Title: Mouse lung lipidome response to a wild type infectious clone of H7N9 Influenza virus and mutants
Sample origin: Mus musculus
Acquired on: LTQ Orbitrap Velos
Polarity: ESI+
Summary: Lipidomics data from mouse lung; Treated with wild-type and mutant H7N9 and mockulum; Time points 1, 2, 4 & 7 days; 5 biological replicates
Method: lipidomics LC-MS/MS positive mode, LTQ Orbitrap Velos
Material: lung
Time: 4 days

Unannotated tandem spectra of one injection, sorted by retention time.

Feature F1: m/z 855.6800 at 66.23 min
796.6979, 100%; 714.7754, 62%; 837.8164, 61%; 797.7581, 30%; 795.7773, 16%; 599.6530, 12%; 838.8918, 12%; 713.7367, 10%; 769.6434, 8%; 770.6484, 8%; 823.5664, 7%; 811.8359, 7%; 670.7563, 7%; 820.0033, 6%

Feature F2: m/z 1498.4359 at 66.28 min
897.4414, 100%; 873.5702, 89%; 1480.5494, 46%; 875.5402, 44%; 899.5803, 40%; 879.5531, 38%; 874.7190, 36%; 898.6708, 24%; 896.6077, 24%; 625.6785, 23%; 1438.4244, 23%; 1297.3204, 22%; 1440.0626, 21%; 601.5425, 16%

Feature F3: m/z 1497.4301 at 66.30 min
898.6423, 100%; 879.5176, 69%; 896.6187, 49%; 897.6672, 44%; 873.5917, 31%; 875.5144, 31%; 878.4360, 27%; 623.6049, 25%; 1438.0685, 25%; 711.6357, 20%; 601.8192, 20%; 895.6284, 19%; 874.6956, 17%; 777.7988, 17%

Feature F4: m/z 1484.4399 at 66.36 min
1334.3656, 100%; 899.4696, 57%; 901.5828, 54%; 1466.3384, 53%; 948.8031, 39%; 885.6145, 39%; 837.8597, 35%; 1265.8970, 33%; 1119.8253, 32%; 875.6119, 31%; 355.0992, 30%; 734.9523, 27%; 879.5802, 27%; 1063.6403, 25%

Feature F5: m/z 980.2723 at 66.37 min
299.0604, 100%; 359.0270, 96%; 355.0681, 91%; 221.0834, 81%; 149.0442, 78%; 281.0498, 67%; 225.0418, 62%; 341.0163, 59%; 239.0937, 43%; 415.0345, 38%; 285.0086, 36%; 429.0868, 24%; 344.9744, 18%; 167.0546, 15%

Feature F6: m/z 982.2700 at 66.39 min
149.0443, 100%; 299.0606, 90%; 221.0832, 85%; 281.0500, 77%; 359.0274, 75%; 225.0419, 71%; 355.0682, 67%; 341.0164, 48%; 357.0663, 39%; 360.0277, 35%; 285.0079, 32%; 239.0939, 32%; 356.0690, 30%; 361.0246, 30%

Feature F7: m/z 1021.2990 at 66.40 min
1004.0143, 100%; 1005.0603, 97%; 693.6794, 59%; 945.8932, 43%; 986.3573, 33%; 869.8997, 30%; 966.7000, 30%; 423.3083, 28%; 994.8964, 28%; 673.9647, 27%; 603.5573, 26%; 617.5779, 25%; 322.2946, 23%; 841.1217, 21%

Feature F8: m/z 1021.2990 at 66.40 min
1002.8998, 100%; 1003.8998, 64%; 957.9213, 58%; 719.6265, 55%; 693.7028, 51%; 945.5404, 43%; 838.7751, 34%; 691.6786, 34%; 820.6859, 28%; 985.6036, 26%; 288.3557, 24%; 659.6091, 23%; 839.8075, 22%; 894.9086, 20%

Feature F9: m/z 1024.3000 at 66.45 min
1007.0006, 100%; 837.8346, 91%; 835.8284, 67%; 988.3043, 53%; 1005.9954, 52%; 901.9772, 47%; 603.5745, 46%; 676.8961, 40%; 942.6995, 39%; 720.3887, 38%; 951.0730, 38%; 665.6963, 35%; 796.9386, 35%; 965.8689, 32%

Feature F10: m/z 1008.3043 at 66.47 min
990.0216, 100%; 948.8224, 23%; 975.8652, 19%; 971.8616, 16%; 920.1904, 15%; 947.8966, 14%; 949.8826, 14%; 990.9193, 14%; 976.9226, 13%; 951.9657, 12%; 429.1522, 10%; 862.6754, 9%; 679.6174, 9%; 628.7195, 9%

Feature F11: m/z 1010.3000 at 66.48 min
992.0636, 100%; 992.9551, 55%; 965.3584, 39%; 958.4449, 30%; 922.8596, 23%; 430.1688, 20%; 863.8213, 19%; 852.0312, 19%; 828.1022, 17%; 948.1882, 17%; 920.0555, 17%; 949.9843, 16%; 953.4285, 15%; 951.7843, 14%

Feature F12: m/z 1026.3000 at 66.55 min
1008.1659, 100%; 1009.0922, 72%; 837.8981, 35%; 966.0068, 29%; 863.7720, 18%; 989.9467, 18%; 884.9540, 16%; 966.8187, 15%; 838.9622, 11%; 937.9852, 10%; 968.0259, 10%; 589.3929, 10%; 977.4648, 9%; 864.8597, 8%

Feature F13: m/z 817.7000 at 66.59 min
184.0140, 100%; 799.7682, 18%; 185.0071, 14%; 798.7711, 9%

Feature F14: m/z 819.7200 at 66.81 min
184.0725, 100%; 185.0761, 27%; 186.0768, 10%

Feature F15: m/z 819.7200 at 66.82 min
183.9913, 100%; 802.7604, 67%; 801.7987, 36%; 185.0054, 27%; 521.5228, 17%; 522.5292, 13%; 602.5045, 12%; 576.5853, 12%; 185.9977, 11%; 800.7874, 11%; 520.4749, 11%; 601.5681, 10%; 547.5855, 10%; 575.5822, 9%

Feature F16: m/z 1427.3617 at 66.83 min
851.6914, 100%; 577.5138, 35%; 850.1294, 27%; 1161.6771, 19%; 852.5901, 13%; 1162.3186, 12%; 1410.3291, 12%; 833.6410, 10%; 1020.0458, 10%; 824.5902, 10%; 1036.7944, 9%; 1367.9950, 8%; 850.8000, 7%; 1112.2168, 7%

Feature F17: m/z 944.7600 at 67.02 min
927.8345, 100%; 623.5681, 36%; 625.5870, 34%; 599.5828, 28%; 622.5590, 28%; 598.5826, 28%; 624.5845, 27%; 899.8364, 15%; 647.6140, 14%; 617.6029, 11%; 649.6549, 9%; 648.5583, 9%; 597.6230, 9%; 621.5868, 9%

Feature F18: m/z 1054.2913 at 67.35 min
355.0683, 100%; 299.0604, 78%; 221.0832, 76%; 149.0442, 66%; 359.0269, 60%; 281.0498, 59%; 225.0417, 54%; 239.0938, 37%; 285.0085, 36%; 341.0161, 35%; 415.0348, 30%; 344.9749, 20%; 167.0546, 15%; 400.9831, 13%

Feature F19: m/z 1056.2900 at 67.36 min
221.0834, 100%; 149.0443, 94%; 355.0683, 92%; 299.0606, 90%; 281.0499, 75%; 225.0419, 74%; 359.0268, 61%; 239.0937, 47%; 356.0691, 43%; 341.0164, 42%; 357.0654, 41%; 285.0080, 41%; 360.0279, 28%; 415.0344, 26%

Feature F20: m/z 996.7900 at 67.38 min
979.8546, 100%; 650.5765, 85%; 651.5651, 80%; 649.6036, 43%; 698.6144, 16%; 648.5632, 15%; 699.5637, 15%; 978.9788, 13%; 964.8654, 9%; 647.6797, 8%; 653.5760, 6%; 978.1641, 6%; 675.5411, 6%; 652.5430, 6%

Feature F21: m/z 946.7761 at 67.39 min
619.5691, 100%; 929.8293, 82%; 603.5838, 34%; 617.5337, 20%; 650.5623, 19%; 649.5774, 18%; 651.6008, 16%; 645.5227, 13%; 599.5281, 12%; 625.6272, 10%; 929.1520, 10%; 598.6140, 10%; 901.7948, 10%; 600.5918, 8%

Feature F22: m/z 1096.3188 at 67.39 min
1079.0514, 100%; 1037.2145, 42%; 1080.1357, 40%; 1039.0422, 30%; 1037.9780, 25%; 1061.2838, 23%; 793.9124, 22%; 1035.0232, 22%; 1010.1083, 19%; 951.8606, 18%; 1062.8212, 17%; 955.9172, 17%; 1052.2386, 16%; 1017.5439, 16%

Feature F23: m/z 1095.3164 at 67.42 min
1077.3604, 100%; 1035.4648, 47%; 1078.2799, 30%; 998.1447, 22%; 993.9972, 21%; 898.8098, 20%; 980.9615, 18%; 1065.3843, 17%; 1036.0676, 17%; 930.3821, 16%; 859.1985, 15%; 634.6073, 14%; 941.8680, 14%; 991.2386, 14%

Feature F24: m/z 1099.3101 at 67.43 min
1081.0983, 100%; 1082.1202, 45%; 837.8734, 37%; 1039.0002, 24%; 957.3807, 17%; 1064.3219, 17%; 951.3535, 16%; 1063.2557, 16%; 1083.1295, 14%; 1054.0648, 14%; 1041.0736, 13%; 429.0783, 13%; 1068.4502, 11%; 1012.0159, 10%

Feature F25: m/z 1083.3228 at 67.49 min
1067.0951, 100%; 1066.0693, 74%; 837.7417, 34%; 1024.1560, 30%; 963.9166, 30%; 1067.8691, 28%; 1075.6428, 24%; 511.5338, 22%; 507.1456, 21%; 996.0153, 21%; 1025.0643, 17%; 973.9752, 17%; 356.9524, 17%; 1001.9948, 17%

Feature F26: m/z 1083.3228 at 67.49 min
1065.0491, 100%; 1066.0541, 78%; 506.3528, 57%; 1023.0503, 52%; 1021.6017, 33%; 1075.2023, 23%; 1027.7948, 21%; 837.8663, 20%; 1047.1044, 18%; 1041.1030, 16%; 980.6843, 16%; 984.0182, 16%; 1039.1934, 15%; 948.8137, 14%

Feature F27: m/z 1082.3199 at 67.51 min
1064.0618, 100%; 1065.0621, 46%; 1022.1444, 45%; 506.4031, 43%; 1037.7167, 33%; 994.0616, 29%; 1024.2554, 25%; 1021.2061, 24%; 923.9822, 20%; 1033.7448, 19%; 1023.3475, 17%; 840.7379, 15%; 936.0568, 15%; 1020.0562, 14%

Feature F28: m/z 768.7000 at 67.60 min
523.4602, 100%; 495.4302, 99%; 95.0852, 98%; 494.4268, 91%; 522.4567, 90%; 468.4106, 67%; 579.5228, 64%; 109.1008, 64%; 551.4916, 60%; 497.4445, 59%; 469.4135, 54%; 496.4415, 51%; 97.1009, 36%; 550.4893, 36%

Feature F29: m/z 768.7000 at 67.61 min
523.5353, 100%; 495.5138, 96%; 494.5411, 82%; 522.5377, 76%; 579.5823, 71%; 551.5717, 59%; 497.5254, 44%; 468.4959, 42%; 578.6060, 42%; 496.5260, 41%; 550.5742, 41%; 469.4708, 36%; 751.7793, 33%; 493.5010, 28%

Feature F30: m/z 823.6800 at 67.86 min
569.5278, 100%; 595.5551, 67%; 543.5206, 66%; 541.5063, 34%; 623.5748, 33%; 597.5458, 19%; 570.5061, 15%; 764.6906, 13%; 596.5244, 13%; 547.5357, 12%; 544.4938, 11%; 567.5168, 9%; 521.5632, 8%; 573.5571, 7%

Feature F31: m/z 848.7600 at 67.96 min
831.8303, 100%; 595.5485, 78%; 576.5719, 68%; 569.5257, 52%; 575.5728, 46%; 577.5867, 45%; 550.5340, 31%; 549.6246, 24%; 551.5425, 21%; 574.5506, 20%; 548.5781, 19%; 831.1233, 17%; 547.5416, 12%; 621.6021, 11%

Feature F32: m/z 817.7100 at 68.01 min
184.0165, 100%; 799.7944, 20%; 185.0059, 15%; 798.7762, 10%

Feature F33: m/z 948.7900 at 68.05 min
931.8528, 100%; 651.6119, 26%; 650.6222, 18%; 601.5588, 14%; 600.5920, 14%; 649.6031, 7%; 599.5962, 6%; 913.9224, 5%

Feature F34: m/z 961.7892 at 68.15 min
944.9022, 100%; 926.9539, 30%; 876.8826, 23%; 943.8932, 15%; 926.3041, 10%; 901.7776, 8%; 640.6588, 7%; 639.6573, 7%; 691.5085, 6%; 899.0479, 6%; 633.5352, 6%; 849.8064, 5%; 928.0040, 4%

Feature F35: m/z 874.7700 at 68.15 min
184.0732, 100%; 576.5005, 85%; 596.4737, 81%; 595.4681, 66%; 95.0851, 60%; 617.4493, 59%; 618.4467, 54%; 665.8013, 52%; 620.4538, 49%; 524.4762, 49%; 227.9689, 45%; 583.3027, 45%; 330.2592, 42%; 207.0111, 42%

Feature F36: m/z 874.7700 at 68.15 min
857.7966, 100%; 595.5013, 41%; 874.7675, 38%; 621.5409, 28%; 576.5438, 23%; 602.6084, 20%; 575.5510, 16%; 577.5510, 15%; 603.5355, 13%; 601.6705, 12%; 574.5325, 8%; 856.7694, 8%; 839.8624, 6%; 618.5063, 5%

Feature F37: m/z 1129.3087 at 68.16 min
221.0833, 100%; 355.0682, 95%; 149.0441, 92%; 299.0603, 82%; 225.0417, 76%; 359.0270, 69%; 281.0499, 65%; 239.0938, 52%; 341.0163, 44%; 285.0082, 44%; 356.0693, 42%; 360.0277, 31%; 357.0656, 30%; 300.0607, 26%

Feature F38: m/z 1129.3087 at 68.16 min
149.0442, 100%; 221.0832, 83%; 225.0418, 74%; 299.0604, 73%; 285.0083, 69%; 359.0273, 64%; 281.0499, 54%; 341.0163, 42%; 355.0683, 37%; 239.0938, 36%; 360.0272, 27%; 344.9748, 25%; 300.0609, 23%; 167.0546, 20%

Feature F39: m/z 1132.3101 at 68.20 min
221.0835, 100%; 149.0442, 97%; 225.0415, 71%; 355.0679, 65%; 299.0604, 58%; 357.0656, 57%; 359.0268, 54%; 281.0502, 49%; 361.0229, 47%; 356.0682, 46%; 239.0940, 46%; 360.0279, 42%; 285.0089, 38%; 301.0573, 37%

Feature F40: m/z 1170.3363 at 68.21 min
1153.2262, 100%; 1154.2451, 95%; 1054.0905, 68%; 1026.9474, 66%; 837.6879, 54%; 1111.3292, 53%; 393.2895, 53%; 1136.4783, 49%; 919.7886, 48%; 902.7898, 46%; 1125.2606, 43%; 1012.9492, 41%; 1051.8158, 39%; 1090.2925, 37%

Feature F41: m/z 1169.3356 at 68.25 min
1152.1838, 100%; 1110.0776, 65%; 1135.2372, 27%; 1128.0400, 25%; 1039.0671, 22%; 968.9553, 21%; 1140.0760, 19%; 947.2839, 19%; 868.6246, 17%; 1116.9622, 14%; 787.8064, 12%; 1153.1085, 12%; 910.8114, 12%; 983.0601, 12%

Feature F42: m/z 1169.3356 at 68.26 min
1151.1573, 100%; 1152.2942, 57%; 925.4231, 21%; 1133.3997, 21%; 1095.1957, 19%; 1124.2720, 18%; 1134.3201, 17%; 1039.1967, 16%; 1107.4087, 15%; 1108.2119, 15%; 1137.5658, 15%; 498.4505, 14%; 792.7888, 11%; 1109.2562, 11%

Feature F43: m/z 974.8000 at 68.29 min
957.8781, 100%; 627.6403, 33%; 628.6224, 29%; 647.6097, 21%; 626.6321, 20%; 629.6273, 19%; 651.5990, 14%; 625.6438, 11%; 650.6924, 11%; 677.6844, 10%; 645.5297, 9%; 939.9141, 8%; 693.6281, 8%; 652.6097, 8%

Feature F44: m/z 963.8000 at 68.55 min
946.8401, 100%; 945.8451, 60%; 928.8413, 44%; 601.6699, 26%; 602.6699, 16%; 928.1627, 15%; 903.8622, 15%; 617.6245, 14%; 635.6388, 14%; 618.6525, 13%; 659.6523, 12%; 663.5649, 12%; 666.6117, 10%; 634.9326, 9%

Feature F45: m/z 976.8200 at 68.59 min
959.9824, 100%; 648.5964, 75%; 647.5922, 54%; 646.6512, 32%; 672.6853, 30%; 671.6772, 29%; 673.6263, 26%; 692.6287, 24%; 694.6572, 24%; 645.5900, 22%; 674.5879, 22%; 653.6379, 21%; 720.6332, 21%; 654.6739, 20%

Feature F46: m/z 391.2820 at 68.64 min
148.9506, 100%; 279.0832, 100%; 113.1068, 31%; 260.9809, 22%; 166.9693, 21%; 373.3117, 11%

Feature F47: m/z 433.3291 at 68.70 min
275.0647, 100%; 289.0759, 94%; 141.0588, 63%; 127.0622, 60%; 85.1075, 32%; 320.9194, 30%; 293.1163, 30%; 307.1644, 24%; 322.8965, 22%; 415.3757, 21%; 148.9690, 20%; 99.0827, 14%; 210.8937, 5%

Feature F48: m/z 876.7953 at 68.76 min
876.7921, 100%; 619.5343, 20%; 571.5469, 19%; 621.5623, 17%; 620.5551, 15%; 572.5273, 12%; 622.5432, 11%; 593.5977, 6%; 647.5933, 5%; 594.5311, 4%; 597.5549, 4%; 648.6055, 4%; 595.5204, 3%; 598.5754, 2%

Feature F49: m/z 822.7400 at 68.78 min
550.5432, 100%; 551.5423, 95%; 549.5402, 80%; 522.5170, 58%; 577.5446, 56%; 576.5616, 52%; 548.5444, 50%; 523.5008, 49%; 805.7850, 40%; 521.5245, 20%; 547.5256, 17%; 524.5367, 15%; 575.5746, 13%; 525.5219, 12%

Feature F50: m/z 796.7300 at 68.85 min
523.5014, 100%; 551.4968, 82%; 522.4899, 79%; 550.5078, 69%; 525.5057, 47%; 524.5012, 46%; 579.5465, 33%; 496.4665, 30%; 497.4853, 30%; 779.7301, 25%; 521.5046, 22%; 578.5811, 20%; 549.5429, 20%; 495.4649, 16%

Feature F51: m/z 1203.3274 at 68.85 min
221.0834, 100%; 149.0442, 85%; 359.0271, 78%; 355.0686, 76%; 299.0606, 76%; 225.0418, 71%; 281.0501, 61%; 341.0160, 44%; 239.0937, 44%; 285.0083, 42%; 356.0693, 28%; 360.0275, 26%; 415.0336, 24%; 300.0611, 24%

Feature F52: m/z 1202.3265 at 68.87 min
221.0833, 100%; 355.0682, 94%; 299.0605, 90%; 359.0270, 86%; 149.0442, 85%; 225.0419, 67%; 281.0498, 67%; 341.0164, 54%; 239.0937, 45%; 285.0083, 42%; 415.0349, 28%; 344.9746, 22%; 429.0869, 19%; 167.0546, 19%

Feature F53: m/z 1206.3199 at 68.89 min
431.1276, 100%; 430.1985, 99%; 355.1535, 96%; 429.1498, 90%; 281.0277, 80%; 357.1001, 79%; 356.1176, 62%; 341.0967, 60%; 503.1502, 56%; 343.0077, 54%; 432.1798, 54%; 504.1065, 47%; 1189.3652, 42%; 505.0190, 40%

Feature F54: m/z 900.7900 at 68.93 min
883.8462, 100%; 577.5952, 79%; 578.5829, 78%; 882.8721, 74%; 579.5859, 39%; 576.5613, 38%; 645.5402, 29%; 621.5938, 22%; 597.5719, 22%; 626.5814, 20%; 625.5660, 18%; 575.5447, 13%; 580.5843, 12%; 602.6090, 12%

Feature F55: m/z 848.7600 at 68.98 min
831.8098, 100%; 575.5610, 71%; 577.5616, 68%; 576.5694, 57%; 549.5638, 56%; 551.5634, 54%; 550.5634, 49%; 574.5609, 48%; 603.5818, 46%; 548.5434, 40%; 602.5879, 32%; 573.5303, 14%; 813.8236, 13%; 547.5089, 13%

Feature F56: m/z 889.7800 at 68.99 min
872.8245, 100%; 618.6027, 60%; 590.5325, 56%; 854.8171, 41%; 589.5224, 28%; 871.8971, 28%; 592.6993, 26%; 576.5812, 19%; 602.6897, 19%; 617.6498, 17%; 575.5986, 15%; 591.5427, 14%; 609.6069, 13%; 574.6384, 12%

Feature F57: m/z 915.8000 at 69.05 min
898.8931, 100%; 898.0120, 37%; 616.6150, 18%; 635.6565, 16%; 659.5936, 15%; 880.8868, 13%; 618.6510, 13%; 575.6665, 12%; 855.8744, 11%; 601.6261, 11%; 633.6670, 10%; 856.8361, 10%; 602.7155, 10%; 615.6794, 8%

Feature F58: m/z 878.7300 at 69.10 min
597.6049, 100%; 621.6095, 49%; 623.6017, 46%; 595.6324, 46%; 598.5647, 33%; 622.6035, 19%; 624.5912, 18%; 596.6622, 16%; 575.6364, 9%; 599.5566, 6%; 601.6500, 4%

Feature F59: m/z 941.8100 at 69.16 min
923.9974, 100%; 881.8270, 42%; 882.8535, 34%; 613.7336, 22%; 925.0673, 19%; 576.6071, 18%; 659.6179, 18%; 685.6506, 17%; 906.0288, 17%; 661.6992, 16%; 602.5031, 16%; 923.3595, 15%; 263.3017, 13%; 612.6659, 13%

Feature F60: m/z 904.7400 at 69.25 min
623.5868, 100%; 621.6210, 65%; 624.5764, 46%; 622.5961, 31%; 601.6345, 7%
